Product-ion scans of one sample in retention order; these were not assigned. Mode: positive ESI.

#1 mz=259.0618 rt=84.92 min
241.1604,100
199.1463,49
217.0626,43
242.1198,38
231.2401,21
213.1777,20
147.1501,18
185.1805,17
200.0598,17
203.1522,12
151.1222,9
163.1083,8
240.0450,7
149.1054,5
161.1053,5
156.9679,5
153.1961,5
87.0110,5

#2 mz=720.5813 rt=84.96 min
183.9758,100
702.4121,22
703.4313,8
660.1625,8
662.0590,6
594.4294,6
662.9174,5
593.3152,3
684.4229,3
635.2363,3
580.5118,3
698.6818,3
605.4858,2
685.6158,2
259.9747,2
454.5149,2

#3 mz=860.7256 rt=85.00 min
184.0160,100
185.0295,38
842.6763,27
843.6313,21
186.0814,14
801.3601,13
802.1847,12
800.2852,11
504.4471,9
603.5157,9
576.3944,8
826.1672,8
757.7458,7
797.5549,6
802.9443,6
675.9045,6
709.7255,5
803.6611,4

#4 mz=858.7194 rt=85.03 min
184.0018,100
841.5269,6
798.4705,4
840.6704,3

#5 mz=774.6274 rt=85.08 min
184.0237,100
756.6785,17
731.5463,16
714.5051,5
693.2770,4
651.6317,4
746.3320,3
518.2316,3
718.6903,3
221.1346,3
633.5422,3
450.3814,3
414.3008,3
462.2309,2
342.7102,2
711.1663,2
647.1184,2
387.2492,2

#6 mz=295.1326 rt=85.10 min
179.0243,100
137.9985,91
109.0997,67
95.0845,59
224.9758,53
277.1907,52
123.0788,50
207.0976,49
161.9977,46
208.9796,45
222.9743,41
277.1302,40
116.9667,40
123.1152,39
137.0944,37
121.0998,32
277.2316,31
149.1310,29

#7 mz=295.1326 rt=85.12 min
277.1602,100
237.1339,33
235.1805,23
249.2846,13
278.1594,11
259.1664,9
179.1510,9
207.1257,8
217.0901,8
253.1740,7
267.1894,5
95.0576,5
223.1594,4
251.0887,4
245.1460,4
219.1669,4
123.0806,4
221.2205,4

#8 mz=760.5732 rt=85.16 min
183.9810,100
743.4702,21
742.5432,16
547.3615,11
505.2066,7
700.4216,7
504.2833,5
619.5802,5
496.3722,4
503.2407,4
429.2253,4
702.2581,4
281.0600,4
715.7900,3
282.3158,3
430.0648,2
703.2621,2
725.3999,2

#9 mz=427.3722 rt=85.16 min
111.0427,100
129.0530,66
101.0585,48
300.9498,7
185.1147,7
269.2068,6
234.1082,5
147.0632,5
312.9187,5
109.0998,5
95.0845,4
121.0992,4
139.1089,4
324.3203,4
203.1249,4
353.1892,4
223.0910,3
181.0816,3

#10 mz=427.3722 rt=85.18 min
269.1684,100
287.2632,28
409.3053,16
129.0088,14
367.0902,13
315.2274,8
410.3302,7
369.2080,6
185.1262,5
385.1178,4
111.1181,3
368.1384,3
141.1314,2
297.2247,2
295.0761,2
391.2857,2

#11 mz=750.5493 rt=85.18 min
184.0706,100
185.0741,22
400.9910,14
399.9910,8
398.9888,7
186.0747,7
387.2851,3
316.8993,2

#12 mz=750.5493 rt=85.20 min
184.0794,100
691.9766,89
732.3033,85
690.3346,50
733.2676,42
390.3746,40
692.9702,35
364.2388,31
715.2896,20
665.0359,17
184.9737,15
706.6110,15
707.6167,12
387.4111,12
691.3296,11
646.4064,10
313.2692,10
714.2667,10

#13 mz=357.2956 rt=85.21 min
115.0374,100
287.0027,19
314.9218,16
224.9747,15
315.0069,15
296.9170,12
332.9319,12
339.2185,9
272.9087,9
317.0118,8
109.1000,8
286.0056,7
269.1314,6
286.8887,6
223.8045,6
231.0574,6
315.1671,6
107.9818,6

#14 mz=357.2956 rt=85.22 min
339.2642,100
245.1953,67
357.2909,54
115.0341,36
283.1643,26
297.0179,24
227.2318,24
132.8860,22
340.2024,21
113.1524,17
313.1054,16
299.1108,13
311.0928,11
315.0597,11
265.1473,10
268.9839,10
321.2736,10
209.0529,9

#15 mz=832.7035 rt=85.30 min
183.9811,100
773.5952,8
355.0510,4
185.0574,4
576.8914,4
772.5399,4
649.5941,3
775.2843,3
745.5687,2
774.4739,2
804.7930,2
814.7383,2
185.9287,2
786.3792,2

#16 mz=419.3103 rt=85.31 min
149.0212,100
360.8339,50
135.0786,25
318.9626,15
361.1684,10
316.9417,10
224.9747,9
207.9722,8
117.0681,6
95.0845,6
275.9717,6
401.2404,6
359.0453,5
109.0995,5
179.0231,5
137.1300,5
165.8961,5
172.0482,4

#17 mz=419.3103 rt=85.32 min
275.0890,100
127.0936,51
293.1100,33
401.2434,30
359.1889,19
402.2214,19
149.0532,17
361.1205,8
377.1824,7
360.0989,5
375.2750,5
363.3708,5
261.3225,4
383.4709,4
378.2558,4
347.3795,4
391.3690,3
167.0578,3

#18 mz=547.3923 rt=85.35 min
305.0848,100
435.2655,64
530.3765,46
529.3320,16
323.2106,15
489.2776,11
487.2487,9
417.1751,7
538.6279,4
433.6648,3
463.0028,3
490.1209,2
531.0677,2
453.2839,2
512.3673,2
488.1253,2
459.3253,2

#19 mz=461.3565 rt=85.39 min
222.9733,100
149.0212,46
223.9747,39
179.0242,23
459.1828,18
224.9753,18
137.9988,16
109.0997,9
161.9986,8
205.9651,8
207.9698,6
401.2505,6
443.4283,5
95.0839,4
121.0996,4
415.0682,4
387.2261,4
137.1305,4

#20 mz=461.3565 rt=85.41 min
443.2540,100
401.2090,53
403.1677,51
289.2139,35
444.3925,27
141.1464,23
303.3285,18
155.1607,16
400.4502,15
452.4048,14
459.2804,13
307.2629,12
329.1787,12
373.2537,11
254.9701,9
321.3431,9
415.3944,8
385.3375,8

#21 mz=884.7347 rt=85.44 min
184.0081,100
866.6528,13
799.6975,8
824.2017,8
867.4575,7
618.5127,7
616.2711,7
825.6936,7
824.8248,7
854.5538,4
868.1870,4
576.5287,3
827.0210,3
771.8857,3
797.7488,3
478.4556,3
504.4266,3
627.7202,2

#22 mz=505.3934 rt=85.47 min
487.4241,100
445.0797,53
488.3958,48
496.5026,40
447.2218,36
446.0815,27
463.4813,14
461.2655,13
431.2401,10
420.8070,8
473.1300,8
399.1863,7
417.0718,7
459.2935,7
489.2042,7
363.3179,7
443.3841,7
429.4283,7

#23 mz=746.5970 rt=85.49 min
184.0034,100
605.5900,27
547.3904,13
728.8313,13
729.6329,8
727.8115,6
686.0135,4
687.4237,4
703.5940,3
688.4996,3
710.6520,2
686.7189,2

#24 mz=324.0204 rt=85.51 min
263.9179,100
264.9567,53
306.1509,21
307.1254,11
305.2501,7
266.0436,5
236.1703,3
238.9687,3
282.1137,2

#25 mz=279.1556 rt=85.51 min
149.0213,100
201.0436,89
219.0513,47
207.9725,46
219.0411,44
206.9711,36
95.0843,33
205.9708,32
261.1601,28
222.9739,25
109.0997,24
135.1147,23
237.0000,21
123.0788,21
121.0995,21
218.9048,20
123.1150,20
97.0998,19

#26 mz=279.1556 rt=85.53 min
261.1878,100
204.9964,78
218.9767,29
149.1028,23
167.0097,21
243.3089,20
262.1362,11
218.0058,10
187.1084,10
123.0713,10
161.1646,9
113.9971,9
178.9917,8
235.2065,8
275.9533,7
158.9164,6
155.0470,6
176.9586,6

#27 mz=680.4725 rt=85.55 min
662.4862,100
624.4501,47
663.5048,40
620.0586,33
594.9144,22
622.2703,13
606.4518,10
644.1987,10
664.4188,9
671.1978,9
546.3123,8
623.4542,7
502.1673,7
494.7749,6
574.3102,6
634.5252,6
607.6932,6
568.2361,5

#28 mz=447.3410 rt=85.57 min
289.0761,100
141.1053,68
307.2786,32
429.2159,13
430.2345,13
389.1483,12
387.1292,10
149.0902,6
388.2798,5
384.2029,5
411.2183,4
402.0694,4
362.2821,3
330.3702,3
371.2933,3
405.2915,3
345.3058,2
297.1650,2

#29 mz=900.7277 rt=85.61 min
841.5166,100
883.8090,74
183.9913,73
882.7756,42
603.4342,28
881.9716,22
865.6101,16
840.1664,14
815.4850,14
842.5264,10
601.4996,8
492.4854,8
581.5305,8
622.0511,7
879.6334,7
599.4590,7
857.5057,6
291.2365,6

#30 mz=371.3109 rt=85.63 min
195.0331,100
111.0425,84
129.0528,60
116.9664,51
101.0584,49
285.0056,20
268.2607,20
104.9910,14
133.0844,13
285.9034,13
147.0632,11
106.0847,9
109.0997,7
268.9463,7
310.9925,6
224.9736,6
135.1146,6
135.0784,5

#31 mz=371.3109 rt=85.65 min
259.1405,100
355.1635,31
241.0898,28
146.9763,22
128.9924,21
354.3957,18
353.2020,16
311.1013,10
268.2730,5
329.0061,5
289.0313,4
313.1105,4
314.0366,4
111.0711,3
283.2358,3
335.3152,3
327.2600,2

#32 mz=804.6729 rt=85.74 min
183.9896,100
745.5089,14
744.5817,13
787.5571,11
591.3994,9
786.7687,7
763.2686,5
663.5557,5
548.4802,4
761.5970,4
185.0636,4
519.5320,3
730.9374,3
743.6921,3
747.3646,3
649.8253,3
674.4625,3
782.8656,3

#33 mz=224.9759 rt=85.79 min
207.1615,100
184.0686,33
168.0916,24
179.0513,23
183.1602,15
208.1251,14
165.0560,10
124.1186,10
109.0571,10
189.1506,9
164.1066,9
122.9919,7
197.1184,5
127.0982,4
206.1749,4
151.1416,4
162.9419,4
105.0206,3

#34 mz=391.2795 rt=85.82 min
279.0925,100
148.9338,86
113.0662,27
261.0415,26
167.0088,20
373.2189,7
331.1020,3

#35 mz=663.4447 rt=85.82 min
495.2589,100
551.3201,71
607.3818,18
439.1968,14
663.4442,2

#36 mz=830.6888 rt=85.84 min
184.0291,100
812.4965,5
813.5430,3
794.9167,3
647.7704,3
771.3295,2
772.5331,2
689.6284,2

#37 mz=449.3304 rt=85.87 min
431.3994,100
391.0790,68
389.1792,63
432.2979,20
440.1738,13
141.1762,12
377.2716,11
290.0870,10
179.0674,10
247.2632,9
417.2354,9
413.7560,9
335.4010,8
430.3133,8
406.0732,8
291.0994,8
408.0819,7
420.4794,7

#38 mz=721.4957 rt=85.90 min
184.0449,100
703.7275,37
661.3296,24
702.9106,15
663.1084,12
595.3713,11
185.0360,10
663.8861,10
549.1316,10
704.4923,9
482.3233,5
647.6577,5
659.7017,5
711.8739,5
594.5494,5
379.2691,5
662.0989,5
521.4606,5

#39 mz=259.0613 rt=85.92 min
241.1476,100
199.1332,42
242.1418,37
217.1572,36
203.2029,34
182.2298,16
185.2241,14
196.0375,11
213.0861,11
177.1125,9
159.1128,8
165.0477,7
215.0488,7
163.0324,7
147.1120,6
173.0384,6
202.2531,5
197.0774,5

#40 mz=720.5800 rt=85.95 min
184.0051,100
702.5852,17
703.6356,11
662.3878,7
659.6522,4
660.4661,4
588.4299,3
657.2841,3
682.1984,3
690.1121,3
701.8320,3
533.4967,3
580.5541,2
678.6039,2
184.9517,2
699.0334,2

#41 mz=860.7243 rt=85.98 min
183.9780,100
843.8368,21
842.8524,21
801.0369,17
802.0178,15
802.6986,13
185.0117,12
677.7501,8
824.8441,7
568.7487,7
759.5831,7
729.4966,6
486.2869,6
798.0812,5
185.9765,4
673.3616,4
396.1233,4
773.8480,4

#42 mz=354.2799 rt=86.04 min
103.0299,100
175.0493,88
337.2826,63
336.2014,39
294.0712,10
296.2142,8
318.2343,6
267.0749,6
312.2700,4
118.1476,4
295.0763,3
310.2665,3
326.3178,3
308.1585,2
163.0801,2
181.0847,2

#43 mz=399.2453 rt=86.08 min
199.0699,100
314.8966,40
299.1575,36
315.8977,24
129.0529,12
111.0426,12
143.0084,11
213.0509,10
101.0947,10
312.8813,6
381.3091,6
101.0583,5
98.9829,5
313.8822,5
124.9978,4
325.1582,4
243.0969,3
267.1162,3

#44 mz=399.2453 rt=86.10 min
299.0999,100
199.0149,17
381.2740,13
255.1999,10
339.0890,7
273.2434,5
382.2015,3
341.2168,3
267.1556,2
363.2355,2
356.9730,2

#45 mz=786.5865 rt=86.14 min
184.0131,100
768.6384,45
726.2747,15
769.6884,14
743.5459,11
515.4779,10
395.4376,9
509.2412,8
727.7567,8
701.2281,7
557.4455,7
750.5194,7
603.7080,6
457.0739,6
489.0230,6
415.2796,6
777.5103,6
601.6057,5

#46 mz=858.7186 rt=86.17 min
183.9859,100
841.4718,6
797.4203,4
840.6229,3
185.0547,3

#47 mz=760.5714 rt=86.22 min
183.9657,100
742.5958,13
743.4473,12
505.1876,11
700.3115,9
547.3857,8
702.2183,6
701.2781,6
281.0132,5
504.1793,5
741.8513,4
619.5920,4
283.0730,3
724.4718,3
675.2346,2
282.0394,2
725.4355,2
503.0490,2

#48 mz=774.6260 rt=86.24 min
183.9738,100
731.4215,16
756.5549,14
414.2895,6
361.1718,4
660.6141,4
757.7856,4
518.3007,4
715.0422,4
747.5393,3
624.5295,3
686.4343,3
753.3492,3
406.3562,3
700.4519,3
692.6278,3
307.3116,3
631.6951,3

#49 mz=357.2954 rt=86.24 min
115.0374,100
315.0064,20
287.0028,20
314.9217,18
332.9322,16
296.9171,14
273.9730,13
207.9676,12
109.0995,12
206.9622,10
205.9630,10
350.9427,9
266.9966,8
224.9741,8
296.2894,8
315.1667,7
95.0844,7
247.2388,7

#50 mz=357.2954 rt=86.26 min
245.1455,100
339.2242,43
115.0687,29
296.9739,27
311.2232,17
340.1579,16
132.9764,13
227.1801,12
321.1592,11
265.2669,10
269.1886,9
299.1298,9
325.2585,8
315.2419,6
272.2800,5
313.3818,5
294.2282,4
171.1864,4

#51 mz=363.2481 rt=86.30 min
242.9413,100
305.0370,77
266.9984,76
149.0212,67
220.9437,65
262.9908,65
222.9731,27
251.0424,21
307.1068,17
264.9967,16
224.9755,14
302.9716,14
207.9640,13
223.9752,13
139.9962,10
181.0199,10
320.9627,9
109.0997,9

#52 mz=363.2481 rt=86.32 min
247.0551,100
303.0124,54
345.2303,51
99.0549,26
305.0566,23
265.1897,19
149.0453,18
346.1813,14
304.1570,11
327.2414,9
321.1324,8
317.2490,8
277.7872,5
307.2884,4
195.0656,4
257.1664,4
306.1966,4
302.0382,4

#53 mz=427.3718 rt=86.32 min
111.0425,100
129.0528,61
101.0584,44
312.9194,6
185.1143,6
269.2070,6
147.0639,5
308.9197,4
207.9659,4
295.1454,4
139.1106,4
315.1191,3
137.1064,3
353.1863,3
324.3231,3
234.1084,3
203.1239,3
235.1251,2

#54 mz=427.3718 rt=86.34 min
269.1691,100
287.1870,25
129.0075,14
409.3428,13
367.0591,10
315.3596,8
410.2168,6
369.1927,4
111.0989,4
185.1422,3
353.2733,3
297.2227,2
324.3785,2

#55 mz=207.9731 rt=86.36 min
191.0685,100
190.1178,91
151.2000,65
166.2031,28
167.0661,26
181.1699,22
149.1898,15
163.2054,14
139.9965,13
135.1100,13
69.0180,7
100.0788,6
57.9974,5
162.1593,5

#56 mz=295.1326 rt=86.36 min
137.9984,100
207.0966,64
224.9763,63
109.0997,62
277.1907,59
207.9704,59
179.0246,58
95.0843,54
123.0791,47
116.9666,47
123.1150,43
137.0948,42
121.0999,41
222.9722,37
193.0284,36
208.9808,35
107.0839,33
161.9989,32

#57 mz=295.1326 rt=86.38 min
277.1630,100
234.9690,37
237.0419,36
259.1833,30
278.1078,20
263.1819,15
179.0125,15
239.2132,15
159.1797,12
207.1321,11
249.2709,9
181.8348,9
202.9506,8
251.1264,8
253.0880,8
195.1748,6
111.0614,6
236.0190,6

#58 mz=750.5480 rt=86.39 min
184.0705,100
185.0741,19
400.9911,18
186.0750,8
399.9901,7
398.9892,6
387.2819,4
124.9984,2

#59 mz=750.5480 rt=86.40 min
184.0404,100
691.8328,95
731.8896,60
690.1467,46
732.6881,41
364.2665,40
692.8240,38
733.3696,30
390.2762,25
665.3330,21
387.3759,21
185.0456,18
705.9318,15
609.3421,14
676.3455,14
707.5037,14
687.1124,13
734.0323,13

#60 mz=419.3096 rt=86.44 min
149.0214,100
360.8344,47
135.0786,24
318.9638,12
224.9756,9
95.0844,8
117.0680,8
275.9684,7
207.9686,7
377.2410,7
222.9736,6
121.1006,6
109.1002,5
401.2446,5
93.1304,5
326.9199,4
325.2481,4
184.9930,4

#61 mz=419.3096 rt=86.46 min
275.0850,100
127.1648,45
293.2169,42
401.3583,35
359.1934,28
149.0553,15
402.2572,10
361.1841,8
360.1159,5
362.2493,4
375.3633,4
331.2114,3
363.1992,3
357.2966,3
318.1286,3
317.1392,3
358.3443,3
167.0352,3

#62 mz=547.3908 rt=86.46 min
305.1338,100
133.0841,12
263.0138,10
193.0107,9
292.2314,4
248.2068,4
179.0232,3
165.0882,3
467.2108,3
207.9635,3
97.0997,2
177.1108,2
121.0629,2

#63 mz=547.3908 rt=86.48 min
305.0426,100
435.1842,50
530.3591,44
529.4885,21
323.0829,18
487.2190,14
489.2898,8
417.2138,6
488.2365,5
305.7366,4
528.8207,3
463.1518,3
459.3982,2
361.2634,2
504.8326,2
403.1611,2

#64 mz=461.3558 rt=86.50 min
222.9732,100
223.9747,36
149.0211,30
224.9757,26
137.9984,19
109.0998,11
95.0844,9
179.0241,7
161.9993,6
137.1300,6
461.3604,5
459.1831,5
121.0994,5
123.1159,4
205.9713,4
387.2307,4
206.9807,4
135.0784,4

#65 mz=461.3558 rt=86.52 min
443.2577,100
403.2718,58
444.3162,54
401.2574,47
289.0922,43
303.1374,28
155.1355,23
405.2503,19
329.1135,18
419.1926,16
307.1505,15
141.1371,15
321.2501,13
364.8005,12
425.3379,12
123.1453,11
235.1927,9
402.2795,9

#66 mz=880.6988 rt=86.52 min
184.0706,100
821.6263,25
146.9797,20
675.6549,13
697.6356,7
124.9981,3
880.7037,3

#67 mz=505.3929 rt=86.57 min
487.4019,100
496.8056,47
445.2184,37
488.4110,27
447.1679,22
446.1992,13
459.4531,11
417.3909,10
443.5378,10
420.0948,8
449.2141,8
448.1729,7
469.3265,6
411.1799,6
463.3279,5
461.2439,5
389.3203,5
421.3923,4

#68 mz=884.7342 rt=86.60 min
183.9740,100
866.6130,15
825.7480,11
867.6194,10
824.4724,7
797.7239,6
588.4517,4
616.5191,3
799.7905,3
806.5150,3
840.1617,3
185.1873,3
826.7115,3
620.4336,3
478.5412,3
627.5466,2
856.1882,2
606.2908,2

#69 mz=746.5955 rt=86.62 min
183.9875,100
605.5214,17
547.3441,12
729.6354,10
728.7379,8
727.8857,4
686.4034,3
687.5585,3
685.6921,3
703.5115,2

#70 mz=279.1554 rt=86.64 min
149.0213,100
219.0370,51
222.9727,35
205.9697,30
95.0843,30
218.9048,28
109.0996,28
201.0429,27
236.9995,22
207.9713,22
261.1598,20
123.0791,17
235.9985,17
121.0996,16
137.1305,16
261.2162,16
223.9732,15
182.9883,14

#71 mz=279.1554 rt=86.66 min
261.1726,100
205.0912,78
219.0999,21
251.1795,15
237.1775,8
149.0557,6
169.1725,5
156.8365,4
122.1227,4
147.1083,4
191.1942,4
87.0942,4
179.2320,4
138.9536,3
197.1068,3
159.1255,3
200.9225,3
123.0435,3

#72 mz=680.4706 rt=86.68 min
662.6872,100
663.4756,86
624.4366,32
620.1747,31
661.8801,23
594.8907,13
325.2830,12
586.1295,12
622.1605,11
621.3862,10
634.3502,10
623.6096,9
644.2531,9
562.6947,8
346.0639,8
665.3297,8
371.2839,7
648.1524,7

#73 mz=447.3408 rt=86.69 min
149.0212,100
207.9629,7
223.9737,6
167.0337,4
222.9701,4
264.9806,4
439.8698,4
205.9644,4
213.8284,4
289.1396,4
225.0145,3
404.0036,3
104.9411,3
341.1923,3

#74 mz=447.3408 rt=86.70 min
289.1136,100
141.1041,73
307.2295,41
429.4278,28
85.1203,13
389.1465,11
430.4673,10
387.1635,10
404.2504,6
390.0492,5
404.9724,5
415.1960,4
411.4836,4
236.1834,4
362.9388,3
275.2451,3
403.4678,3
388.0881,3

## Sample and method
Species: Homo sapiens
Acquired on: LTQ Orbitrap Velos
Study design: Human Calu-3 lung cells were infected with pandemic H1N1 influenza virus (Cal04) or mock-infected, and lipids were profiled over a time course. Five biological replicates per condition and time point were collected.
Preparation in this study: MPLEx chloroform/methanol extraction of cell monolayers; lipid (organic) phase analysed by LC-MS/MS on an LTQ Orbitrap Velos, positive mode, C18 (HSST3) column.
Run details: time: 7 h; method: lipidomics LC-MS/MS, positive mode, C18 column, LTQ Orbitrap Velos; material: cultured lung cells, lipid extract; treatment: pandemic H1N1 influenza virus (Cal04); strain: Calu-3; extract: MPLEx chloroform/methanol, organic phase (lipids)
Data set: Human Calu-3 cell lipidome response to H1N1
